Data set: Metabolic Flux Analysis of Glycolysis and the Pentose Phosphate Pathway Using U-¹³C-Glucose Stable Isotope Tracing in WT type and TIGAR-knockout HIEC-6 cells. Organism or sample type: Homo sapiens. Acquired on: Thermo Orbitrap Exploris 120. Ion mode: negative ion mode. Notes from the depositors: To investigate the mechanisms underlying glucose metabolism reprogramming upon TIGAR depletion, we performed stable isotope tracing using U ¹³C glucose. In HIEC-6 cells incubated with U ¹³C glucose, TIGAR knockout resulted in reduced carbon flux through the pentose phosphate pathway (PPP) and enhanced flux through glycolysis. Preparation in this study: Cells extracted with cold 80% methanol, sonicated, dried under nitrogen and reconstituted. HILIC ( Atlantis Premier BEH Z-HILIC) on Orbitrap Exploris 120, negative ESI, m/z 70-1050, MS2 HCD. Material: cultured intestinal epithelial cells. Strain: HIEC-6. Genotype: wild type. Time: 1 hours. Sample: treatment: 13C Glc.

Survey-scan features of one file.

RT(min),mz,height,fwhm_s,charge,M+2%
4.47,142.0203,1.1e6,2,-,-
4.47,171.0387,3.7e5,1,-,-
4.47,178.9837,3.5e5,2,-,-
4.47,566.0433,2.8e5,2,-,-
4.47,484.0401,2.7e5,2,-,-
4.47,189.9656,2.1e5,2,-,-
4.47,88.0404,1.5e6,2,1,-
4.47,154.9474,8.0e5,1,-,-
4.47,172.9579,3.8e5,2,-,-
4.47,170.0435,3.3e5,2,-,-
4.47,215.0649,1.8e5,1,-,-
4.47,188.9839,1.7e5,3,-,-
4.48,118.0510,1.2e6,2,-,-
4.48,223.0283,6.1e5,71,-,-
4.48,256.0915,4.5e5,2,-,-
4.48,335.0895,3.9e5,2,-,-
4.48,257.0755,3.8e5,2,-,-
4.48,85.0043,3.7e5,4,-,-
4.48,106.9809,7.9e5,3,-,-
4.48,332.0899,6.1e5,2,-,-
4.48,314.1100,5.1e5,1,-,-
4.48,487.1780,5.0e5,2,1,-
4.48,179.0561,2.6e5,3,-,-
4.48,577.0592,2.6e5,2,-,-
4.48,83.0251,2.5e5,17,-,-
4.48,275.0319,1.8e5,2,-,-
4.48,303.0810,1.7e5,2,-,-
4.48,641.0905,1.5e5,17,-,-
4.49,84.0455,6.9e5,1,-,-
4.49,309.0681,4.6e5,5,-,-
4.49,473.0742,3.5e5,6,-,-
4.49,723.1282,2.7e5,5,-,-
4.49,101.0720,1.2e6,1,1,-
4.49,421.1374,3.8e5,2,-,-
4.49,205.0175,2.5e5,5,-,-
4.49,589.1885,1.5e5,2,-,-
4.50,671.1950,1.8e5,3,-,-
4.50,357.0770,1.8e5,4,-,-
4.50,84.0455,9.0e5,2,-,-
4.50,228.0683,4.5e5,5,-,-
4.50,895.2241,2.2e5,2,-,-
4.50,349.0459,2.0e5,2,-,-
4.50,330.0242,1.9e5,3,-,-
4.50,78.2787,1.7e5,3,-,-
4.51,101.0720,1.4e6,2,1,-
4.51,243.9761,1.3e6,4,1,8
4.51,244.9740,1.1e6,3,1,-
4.51,146.0590,1.1e6,4,1,-
4.51,649.2151,8.1e5,2,1,-
4.51,201.0710,7.9e5,4,-,-
4.51,125.0357,6.4e5,3,-,-
4.51,731.2182,5.9e5,2,1,-
4.51,182.9867,5.1e5,3,-,-
4.51,494.1175,3.4e5,2,-,-
4.51,99.0564,3.2e5,3,-,-
4.51,199.9863,2.8e5,4,-,-
4.51,985.3166,2.1e5,1,-,-
4.51,99.9496,1.8e5,4,-,-
4.51,202.0788,1.7e6,4,1,-
4.51,314.1102,1.3e6,3,-,-
4.51,395.1160,1.2e6,3,1,-
4.51,100.9336,9.7e5,4,-,-
4.51,563.1671,9.6e5,2,1,-
4.51,477.1190,7.7e5,3,-,-
4.51,82.0298,3.7e5,3,-,-
4.51,817.2661,3.4e5,2,1,-
4.51,493.1200,3.4e5,2,-,-
4.51,899.2689,3.1e5,2,1,-
4.51,98.0247,2.4e5,4,-,-
4.51,150.0172,1.6e5,4,-,-
4.51,203.0866,1.2e6,4,-,-
4.51,645.1702,6.8e5,3,1,-
4.51,115.9207,5.1e5,5,-,-
4.51,347.0506,5.0e5,3,-,-
4.51,348.0485,4.9e5,3,-,-
4.51,262.0006,4.6e5,4,-,-
4.51,813.2217,3.8e5,2,1,-
4.51,261.0027,3.0e5,5,-,-
4.51,585.1488,2.8e5,3,-,-
4.51,503.1445,2.0e5,3,-,-
4.51,753.1991,1.8e5,3,-,-
4.51,262.9981,1.6e5,4,-,-
4.52,145.0581,1.0e6,3,-,-
4.52,145.0649,7.7e5,3,-,-
4.52,245.9716,5.0e5,4,-,-
4.52,727.1733,4.2e5,3,1,-
4.52,295.1022,3.8e5,3,-,-
4.52,329.0871,2.2e5,3,-,-
4.52,322.1132,2.2e5,4,-,-
4.52,145.0429,2.0e5,2,-,-
4.52,667.1514,1.9e5,4,-,-
4.52,128.0547,1.5e6,1,1,-
4.52,203.0205,7.6e5,5,-,-
4.52,559.1222,6.1e5,4,1,-
4.52,159.9392,6.0e5,6,-,-
4.52,641.1251,4.6e5,4,1,-
4.52,391.0711,4.4e5,5,-,-
4.52,499.1011,3.5e5,4,-,-
4.52,809.1763,3.0e5,4,1,-
4.52,417.0981,2.7e5,3,-,-
